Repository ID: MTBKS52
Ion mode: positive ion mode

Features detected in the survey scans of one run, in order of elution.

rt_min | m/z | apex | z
0.71 | 678.822 | 2.9e1 | -
0.71 | 123.041 | 2.9e1 | -
0.71 | 724.849 | 2.7e1 | -
0.71 | 787.798 | 2.7e1 | -
0.71 | 901.771 | 2.7e1 | -
0.72 | 441.871 | 7.7e1 | -
0.72 | 556.844 | 7.3e1 | -
0.72 | 645.841 | 6.1e1 | -
0.72 | 263.931 | 4.6e1 | -
0.72 | 442.871 | 4.4e1 | -
0.72 | 682.800 | 3.9e1 | -
0.72 | 558.834 | 3.9e1 | -
0.72 | 704.784 | 3.8e1 | -
0.72 | 115.987 | 3.1e1 | -
0.72 | 265.926 | 3.0e1 | -
0.72 | 900.784 | 3.0e1 | -
0.72 | 267.924 | 2.9e1 | -
0.72 | 898.777 | 2.9e1 | -
0.72 | 152.037 | 2.9e1 | -
0.72 | 116.986 | 2.9e1 | -
0.72 | 110.260 | 2.4e1 | -
0.72 | 117.944 | 2.1e1 | -
0.72 | 469.905 | 2.0e1 | -
0.72 | 156.011 | 2.0e1 | -
0.72 | 768.810 | 1.5e1 | -
0.73 | 497.892 | 5.0e1 | -
0.73 | 100.023 | 4.4e1 | -
0.73 | 499.890 | 3.9e1 | -
0.73 | 367.869 | 2.9e1 | -
0.73 | 842.814 | 2.6e1 | -
0.73 | 725.849 | 2.3e1 | -
0.73 | 569.822 | 2.1e1 | -
0.73 | 233.917 | 1.9e1 | -
0.73 | 570.823 | 1.3e1 | -
0.74 | 149.950 | 3.4e1 | -
0.79 | 602.682 | 7.9e1 | -
0.83 | 348.770 | 8.3e1 | -
0.84 | 133.056 | 5.4e1 | -
0.85 | 120.063 | 7.5e1 | -
0.85 | 298.986 | 5.5e1 | -
0.85 | 134.046 | 7.5e1 | -
0.85 | 149.062 | 7.3e1 | -
0.85 | 336.944 | 4.8e1 | -
0.85 | 176.891 | 4.4e1 | -
0.86 | 252.967 | 6.9e1 | -
0.87 | 177.059 | 6.1e1 | -
0.88 | 277.025 | 3.4e1 | -
0.90 | 265.010 | 7.0e1 | -
0.92 | 1189.400 | 4.4e1 | -
0.92 | 115.035 | 3.5e1 | -
0.93 | 885.234 | 7.1e1 | -
0.93 | 364.058 | 6.7e1 | -
0.93 | 109.025 | 5.1e1 | -
0.93 | 475.164 | 4.6e1 | -
0.93 | 820.232 | 4.2e1 | -
0.93 | 664.693 | 3.2e1 | -
0.94 | 462.177 | 6.9e1 | -
0.94 | 696.208 | 6.7e1 | -
0.94 | 174.074 | 6.7e1 | -
0.94 | 673.153 | 4.9e1 | -
0.95 | 738.137 | 7.8e1 | -
0.95 | 558.076 | 4.2e1 | -
0.95 | 525.652 | 3.7e1 | -
0.95 | 106.048 | 3.1e1 | -
0.95 | 189.032 | 2.6e1 | -
0.96 | 613.141 | 8.0e1 | -
0.96 | 837.118 | 6.2e1 | -
0.96 | 836.120 | 3.7e1 | -
0.96 | 1239.169 | 7.2e1 | -
0.96 | 799.114 | 4.6e1 | -
0.96 | 1202.221 | 4.5e1 | 1
0.97 | 499.108 | 3.3e1 | -
0.97 | 138.054 | 2.6e1 | -
0.97 | 304.148 | 1.8e1 | -
0.98 | 518.993 | 5.2e1 | -
0.98 | 175.113 | 4.5e1 | -
0.98 | 1223.178 | 3.3e1 | -
0.99 | 585.095 | 7.4e1 | -
0.99 | 843.130 | 7.1e1 | 1
0.99 | 280.942 | 7.0e1 | -
0.99 | 227.014 | 6.3e1 | -
0.99 | 169.008 | 4.0e1 | -
0.99 | 625.062 | 1.7e1 | -
1.00 | 897.063 | 2.9e1 | -
1.00 | 995.031 | 2.7e1 | -
1.00 | 143.030 | 1.8e1 | -
1.00 | 935.065 | 1.5e1 | -
1.01 | 1240.174 | 3.5e1 | 1
1.01 | 553.046 | 2.8e1 | -
1.01 | 219.021 | 2.5e1 | -
1.01 | 1009.995 | 1.6e1 | -
1.01 | 175.118 | 3.1e1 | -
1.01 | 517.998 | 2.9e1 | -
1.02 | 845.129 | 1.6e1 | -
1.02 | 996.050 | 1.5e1 | -
1.03 | 576.086 | 3.1e1 | -
1.03 | 561.044 | 3.0e1 | -
1.03 | 537.071 | 1.7e1 | -
1.04 | 261.037 | 7.4e1 | -
1.04 | 775.115 | 2.3e1 | -
1.04 | 838.130 | 1.9e1 | -
1.04 | 777.088 | 1.8e1 | -
1.05 | 476.153 | 8.0e1 | -
1.05 | 127.036 | 4.7e1 | -
1.05 | 739.138 | 3.1e1 | -
1.05 | 464.054 | 1.3e1 | -
1.06 | 396.033 | 4.3e1 | -
1.07 | 279.043 | 4.9e1 | -
1.07 | 836.093 | 4.1e1 | -
1.07 | 123.046 | 2.7e1 | -
1.07 | 491.173 | 1.7e1 | -
1.07 | 934.105 | 1.5e1 | -
1.07 | 105.105 | 1.5e1 | -
1.07 | 495.009 | 4.7e1 | -
1.07 | 203.042 | 1.4e1 | -
1.08 | 275.986 | 3.8e1 | -
1.08 | 264.019 | 3.7e1 | -
1.08 | 230.986 | 3.1e1 | -
1.08 | 184.066 | 1.5e1 | -
1.08 | 143.033 | 1.4e1 | -
1.12 | 189.037 | 2.3e1 | -
1.12 | 501.015 | 2.0e1 | -
1.12 | 361.926 | 1.4e1 | -
1.13 | 157.009 | 3.4e1 | -
1.13 | 205.945 | 2.3e1 | -
1.14 | 247.041 | 6.1e1 | -
1.14 | 531.055 | 2.8e1 | -
1.14 | 322.970 | 1.7e1 | -
1.15 | 138.052 | 2.3e1 | -
1.15 | 116.065 | 1.9e1 | -
1.15 | 210.939 | 1.7e1 | -
1.15 | 489.182 | 1.6e1 | -
1.15 | 335.978 | 1.3e1 | -
1.16 | 837.116 | 2.1e1 | -
1.17 | 145.045 | 2.3e1 | -
1.18 | 165.050 | 4.3e1 | -
1.18 | 113.963 | 1.3e1 | -
1.19 | 476.155 | 3.5e1 | -
1.20 | 277.017 | 4.3e1 | -
1.20 | 242.989 | 2.1e1 | -
1.21 | 129.014 | 2.9e1 | -
1.21 | 158.964 | 1.5e1 | -
1.22 | 189.041 | 1.6e1 | -
1.23 | 325.040 | 5.0e1 | -
1.23 | 128.946 | 1.3e1 | -
1.24 | 230.987 | 3.1e1 | -
1.24 | 490.168 | 1.9e1 | -
1.25 | 305.131 | 1.6e1 | -
1.25 | 426.009 | 1.4e1 | -
1.26 | 145.050 | 1.8e1 | -
1.26 | 133.028 | 1.8e1 | -
1.27 | 141.955 | 2.4e1 | -
1.27 | 438.985 | 1.3e1 | -
1.28 | 134.039 | 2.7e1 | -
1.29 | 495.016 | 3.7e1 | -
1.29 | 589.057 | 2.1e1 | -
1.32 | 152.055 | 4.7e1 | -
1.32 | 111.007 | 1.8e1 | -
1.32 | 706.183 | 1.8e1 | -
1.33 | 217.124 | 7.4e1 | -
1.33 | 219.095 | 7.1e1 | -
1.34 | 136.058 | 7.2e1 | -
1.34 | 161.088 | 7.1e1 | -
1.34 | 115.035 | 2.2e1 | -
1.34 | 189.035 | 2.4e1 | -
1.34 | 230.985 | 2.1e1 | -
1.34 | 175.109 | 1.7e1 | -
1.35 | 383.067 | 3.4e1 | -
1.36 | 261.041 | 3.4e1 | -
1.37 | 437.969 | 2.0e1 | -
1.38 | 130.967 | 1.3e1 | -
1.39 | 148.058 | 3.7e1 | -
1.39 | 141.953 | 3.5e1 | -
1.40 | 115.039 | 1.8e1 | -
1.41 | 151.061 | 1.9e1 | -
1.42 | 407.992 | 1.3e1 | -
1.45 | 104.051 | 3.0e1 | -
1.45 | 189.033 | 1.9e1 | -
1.45 | 128.951 | 1.7e1 | -
1.46 | 364.051 | 2.0e1 | -
1.47 | 158.959 | 2.2e1 | -
1.49 | 449.962 | 6.8e1 | -
1.49 | 113.021 | 6.0e1 | -
1.49 | 143.030 | 4.8e1 | -
1.49 | 450.978 | 4.4e1 | -
1.49 | 125.023 | 4.2e1 | -
1.49 | 123.002 | 1.8e1 | -
1.49 | 137.048 | 1.3e1 | -
1.50 | 227.013 | 6.8e1 | -
1.50 | 141.016 | 5.1e1 | -
1.50 | 222.058 | 4.8e1 | -
1.50 | 125.019 | 4.4e1 | -
1.50 | 187.017 | 2.2e1 | -
1.51 | 189.118 | 2.0e1 | -
1.51 | 182.082 | 1.8e1 | -
1.51 | 436.973 | 1.7e1 | -
1.51 | 347.964 | 1.5e1 | -
1.51 | 111.005 | 7.3e1 | 1
1.51 | 157.008 | 6.9e1 | -
1.51 | 440.974 | 6.0e1 | -
1.51 | 439.988 | 4.7e1 | -
1.51 | 588.049 | 3.1e1 | -
1.51 | 144.062 | 2.4e1 | -
1.51 | 442.965 | 2.2e1 | -
1.52 | 175.018 | 3.1e1 | -
1.52 | 335.936 | 2.9e1 | -
1.52 | 451.986 | 2.1e1 | -
1.53 | 391.967 | 2.8e1 | -
1.53 | 293.569 | 2.5e1 | -
1.53 | 415.078 | 1.4e1 | -
1.53 | 363.539 | 1.3e1 | -
1.54 | 263.953 | 3.2e1 | -
1.54 | 589.052 | 3.2e1 | -
1.54 | 201.952 | 2.8e1 | -
1.56 | 229.150 | 7.2e1 | -
1.59 | 153.033 | 1.4e1 | -
1.61 | 166.062 | 3.9e1 | -
1.61 | 128.948 | 2.1e1 | -
1.62 | 211.965 | 2.1e1 | -
1.62 | 261.054 | 2.1e1 | -
1.62 | 124.047 | 2.0e1 | -
1.62 | 170.072 | 1.9e1 | -
1.63 | 228.964 | 4.9e1 | -
1.63 | 229.150 | 3.5e1 | -
1.64 | 524.195 | 2.6e1 | -
1.65 | 130.049 | 5.8e1 | -
1.66 | 275.991 | 2.4e1 | -
1.66 | 121.061 | 2.4e1 | -
1.67 | 170.079 | 3.1e1 | -
1.69 | 113.961 | 1.6e1 | -
1.72 | 130.966 | 2.3e1 | -
1.73 | 322.580 | 1.7e1 | -
1.74 | 128.953 | 2.5e1 | -
1.75 | 143.959 | 2.4e1 | -
1.78 | 141.957 | 4.9e1 | -
1.78 | 381.073 | 2.2e1 | -
1.80 | 121.062 | 4.3e1 | -
1.81 | 696.068 | 7.3e1 | -
1.81 | 538.110 | 6.6e1 | -
1.81 | 313.567 | 4.8e1 | -
1.81 | 278.571 | 2.6e1 | -
1.81 | 673.165 | 1.9e1 | -
1.81 | 257.560 | 1.6e1 | -
1.82 | 330.058 | 6.0e1 | -
1.82 | 308.089 | 3.0e1 | -
1.82 | 128.946 | 2.7e1 | -
1.82 | 516.114 | 2.0e1 | -
1.82 | 420.173 | 1.3e1 | -
1.83 | 106.047 | 1.4e1 | -
1.84 | 113.031 | 6.5e1 | -
1.85 | 205.032 | 2.8e1 | -
1.86 | 145.010 | 1.7e1 | -
1.87 | 213.975 | 2.8e1 | -
1.88 | 275.559 | 7.0e1 | -
1.88 | 166.055 | 6.6e1 | -
1.88 | 667.066 | 4.9e1 | -
1.88 | 409.075 | 4.4e1 | -
1.88 | 243.044 | 3.9e1 | -
1.89 | 666.051 | 7.8e1 | -
1.89 | 346.051 | 6.4e1 | -
1.89 | 219.131 | 5.3e1 | -
1.89 | 119.047 | 4.5e1 | -
1.89 | 189.951 | 4.0e1 | -
1.89 | 290.974 | 3.6e1 | -
1.89 | 217.950 | 3.1e1 | -
1.89 | 152.052 | 2.4e1 | -
1.89 | 131.047 | 1.6e1 | -
1.89 | 289.967 | 7.4e1 | -
1.89 | 275.012 | 3.5e1 | -
1.90 | 159.025 | 2.8e1 | -
1.90 | 148.052 | 1.7e1 | -
1.92 | 142.047 | 2.8e1 | -
1.92 | 128.955 | 1.6e1 | -
1.92 | 246.142 | 1.5e1 | -
1.93 | 170.042 | 8.2e1 | -
1.95 | 349.075 | 4.6e1 | -
1.97 | 260.153 | 4.3e1 | -
1.97 | 121.060 | 2.4e1 | -
1.99 | 128.948 | 2.3e1 | -
2.00 | 141.955 | 4.6e1 | -
2.00 | 158.961 | 4.5e1 | -
2.03 | 116.065 | 3.4e1 | -
2.04 | 152.055 | 6.6e1 | 1
2.04 | 258.142 | 3.4e1 | -
2.05 | 133.102 | 7.6e1 | -
2.05 | 284.094 | 4.3e1 | -
2.05 | 116.069 | 3.6e1 | -
2.05 | 186.077 | 3.1e1 | -
2.06 | 137.045 | 3.3e1 | -
2.09 | 141.954 | 3.7e1 | -
2.09 | 239.092 | 1.7e1 | -
2.11 | 130.966 | 3.2e1 | -
2.11 | 128.951 | 2.9e1 | -
2.11 | 347.103 | 2.1e1 | -
2.11 | 201.125 | 1.5e1 | -
2.12 | 130.963 | 3.8e1 | -
2.12 | 348.112 | 1.9e1 | -
2.15 | 251.099 | 1.7e1 | -
2.16 | 203.137 | 2.9e1 | -
2.17 | 478.101 | 5.9e1 | -
2.19 | 141.957 | 5.0e1 | 1
2.19 | 221.088 | 2.2e1 | -
2.19 | 166.083 | 1.4e1 | -
2.20 | 261.138 | 5.2e1 | -
2.20 | 130.964 | 4.4e1 | -
2.20 | 221.093 | 2.7e1 | -
2.21 | 568.122 | 4.9e1 | -
2.21 | 111.014 | 1.7e1 | -
2.21 | 208.059 | 1.6e1 | -
2.22 | 186.956 | 2.3e1 | -
2.24 | 269.111 | 2.5e1 | -
2.26 | 151.091 | 1.9e1 | -
2.27 | 351.092 | 3.3e1 | -
2.27 | 114.968 | 1.5e1 | -
2.27 | 323.059 | 3.4e1 | -
2.29 | 117.932 | 1.3e1 | -
2.33 | 189.122 | 5.1e1 | -
2.33 | 283.124 | 4.9e1 | -
2.33 | 283.120 | 6.9e1 | -
2.33 | 141.957 | 3.7e1 | -
2.33 | 147.072 | 1.6e1 | -
2.33 | 111.018 | 1.6e1 | -
2.34 | 268.099 | 1.3e1 | -
2.36 | 271.070 | 3.6e1 | -
2.38 | 128.948 | 3.6e1 | -
2.38 | 215.135 | 1.9e1 | -
2.40 | 350.087 | 1.6e1 | -
2.40 | 166.082 | 1.6e1 | -
2.41 | 121.083 | 1.9e1 | -
2.42 | 305.118 | 6.4e1 | -
2.43 | 300.163 | 1.3e1 | -
2.44 | 169.048 | 4.6e1 | -
2.44 | 187.061 | 2.6e1 | -
2.46 | 128.951 | 4.6e1 | -
2.47 | 130.966 | 4.1e1 | -
2.47 | 157.998 | 1.3e1 | -
2.48 | 113.962 | 4.9e1 | -
2.48 | 443.146 | 2.2e1 | -
2.49 | 452.162 | 3.7e1 | -
2.49 | 338.097 | 2.8e1 | -
2.49 | 116.070 | 1.9e1 | -
2.51 | 189.954 | 2.2e1 | -
2.52 | 745.347 | 1.5e1 | -
2.55 | 131.045 | 6.7e1 | -
2.55 | 103.051 | 4.4e1 | -
2.55 | 149.059 | 5.1e1 | -
2.59 | 137.056 | 7.3e1 | -
2.59 | 379.154 | 4.1e1 | -
2.59 | 348.167 | 2.1e1 | -
2.60 | 338.097 | 5.0e1 | -
2.60 | 745.360 | 4.4e1 | -
2.60 | 452.162 | 2.4e1 | -
2.61 | 504.223 | 2.5e1 | -
2.64 | 169.047 | 5.0e1 | -
2.66 | 382.164 | 4.5e1 | -
2.66 | 203.134 | 8.2e1 | -
2.66 | 261.040 | 4.9e1 | -
2.66 | 130.965 | 4.0e1 | -
2.66 | 155.032 | 3.1e1 | -
2.66 | 217.103 | 3.0e1 | -
2.67 | 113.964 | 4.0e1 | -
2.67 | 123.041 | 2.6e1 | -
2.67 | 157.999 | 1.4e1 | -
2.68 | 165.052 | 3.5e1 | -
2.69 | 141.957 | 3.1e1 | -
2.73 | 281.142 | 5.0e1 | -
2.73 | 331.185 | 1.5e1 | -
2.76 | 246.140 | 3.8e1 | -
2.76 | 111.018 | 2.0e1 | -
2.77 | 405.147 | 3.2e1 | -
2.77 | 158.003 | 1.5e1 | -
2.78 | 159.025 | 4.5e1 | -
2.78 | 141.957 | 4.2e1 | -
2.78 | 516.223 | 2.6e1 | -
2.79 | 157.126 | 1.6e1 | -
2.79 | 274.173 | 1.5e1 | -
2.81 | 332.182 | 1.4e1 | -
2.82 | 186.953 | 2.5e1 | -
2.83 | 138.053 | 1.3e1 | -
2.85 | 275.015 | 2.1e1 | -
2.87 | 132.100 | 2.5e1 | -
2.88 | 113.961 | 4.9e1 | -
2.88 | 130.961 | 3.5e1 | -
2.90 | 235.140 | 6.7e1 | -
2.90 | 363.159 | 5.7e1 | -
2.90 | 231.166 | 5.0e1 | -
2.92 | 247.127 | 2.9e1 | -
2.92 | 179.127 | 1.6e1 | -
2.93 | 476.171 | 5.1e1 | -
2.93 | 335.106 | 5.3e1 | -
2.93 | 168.061 | 3.3e1 | -
2.93 | 328.186 | 2.9e1 | -
2.93 | 145.924 | 1.4e1 | -
2.95 | 332.207 | 2.9e1 | -
2.96 | 359.216 | 2.3e1 | -
2.98 | 128.949 | 4.4e1 | -
3.03 | 389.212 | 1.4e1 | -
3.09 | 128.952 | 3.6e1 | -
3.09 | 229.150 | 7.1e1 | -
3.12 | 186.956 | 2.2e1 | -
